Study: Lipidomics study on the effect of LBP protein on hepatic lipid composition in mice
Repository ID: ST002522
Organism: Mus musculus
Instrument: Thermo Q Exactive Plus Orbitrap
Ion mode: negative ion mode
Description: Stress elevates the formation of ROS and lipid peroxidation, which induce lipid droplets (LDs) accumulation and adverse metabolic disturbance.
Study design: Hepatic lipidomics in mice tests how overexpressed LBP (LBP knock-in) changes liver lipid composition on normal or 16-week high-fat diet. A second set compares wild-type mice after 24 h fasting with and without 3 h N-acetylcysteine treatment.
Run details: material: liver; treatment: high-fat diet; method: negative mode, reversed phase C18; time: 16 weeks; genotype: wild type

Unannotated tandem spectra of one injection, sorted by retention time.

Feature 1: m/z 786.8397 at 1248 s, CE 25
-----
    112.9837;22
    124.8493;6
    174.9540;62
    226.9588;32
    242.1492;6
    242.9416;100
    244.9693;7
    259.8745;6
    263.3143;6
    294.9504;10
    303.1746;6
    310.9281;51
    362.9399;6
    378.9161;42
    446.9026;13
    463.0256;6
-----

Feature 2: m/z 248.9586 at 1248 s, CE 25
-----
    112.9838;100
-----

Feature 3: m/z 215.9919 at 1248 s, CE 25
-----
    144.0072;2
    215.9917;100
-----

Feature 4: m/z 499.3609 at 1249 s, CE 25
-----
    97.0639;6
    110.8986;5
    125.0952;100
    126.9035;7
    143.9238;5
    146.9371;7
    148.0284;5
    158.9766;57
    174.9545;11
    187.0962;44
    194.9086;5
    226.9638;55
    243.1226;37
    250.8937;6
    255.2310;90
    261.1319;50
    261.1560;5
    294.8852;15
    294.9518;13
    373.8030;5
    499.3619;41
-----

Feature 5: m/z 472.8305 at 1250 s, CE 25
-----
    102.9468;9
    146.9367;59
    190.9265;100
-----

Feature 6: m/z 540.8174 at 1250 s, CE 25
-----
    102.9470;9
    110.9098;5
    131.8440;5
    143.9901;4
    146.9370;48
    174.9547;7
    175.0485;4
    190.9266;100
    258.9143;12
    336.8548;7
-----

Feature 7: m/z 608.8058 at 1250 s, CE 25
-----
    87.6363;45
    92.1807;46
    98.2470;59
    116.4416;60
    190.9262;80
    268.9527;72
    301.5303;100
    345.5696;54
    410.1816;53
-----

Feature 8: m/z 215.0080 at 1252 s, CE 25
-----
    215.0078;100
    215.0469;1
    215.0569;1
-----

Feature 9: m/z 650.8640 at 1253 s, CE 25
-----
    110.9189;5
    158.9772;4
    174.9541;66
    226.9625;6
    242.9415;100
    242.9681;8
    310.8648;7
    310.9289;34
    378.8593;7
    378.9165;17
    446.8363;7
-----

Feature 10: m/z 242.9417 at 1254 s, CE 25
-----
    146.9592;26
    174.9541;100
-----

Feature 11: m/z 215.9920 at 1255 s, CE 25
-----
    144.0073;3
    215.9914;100
-----

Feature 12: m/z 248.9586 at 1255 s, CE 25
-----
    112.9838;100
    180.9106;12
-----
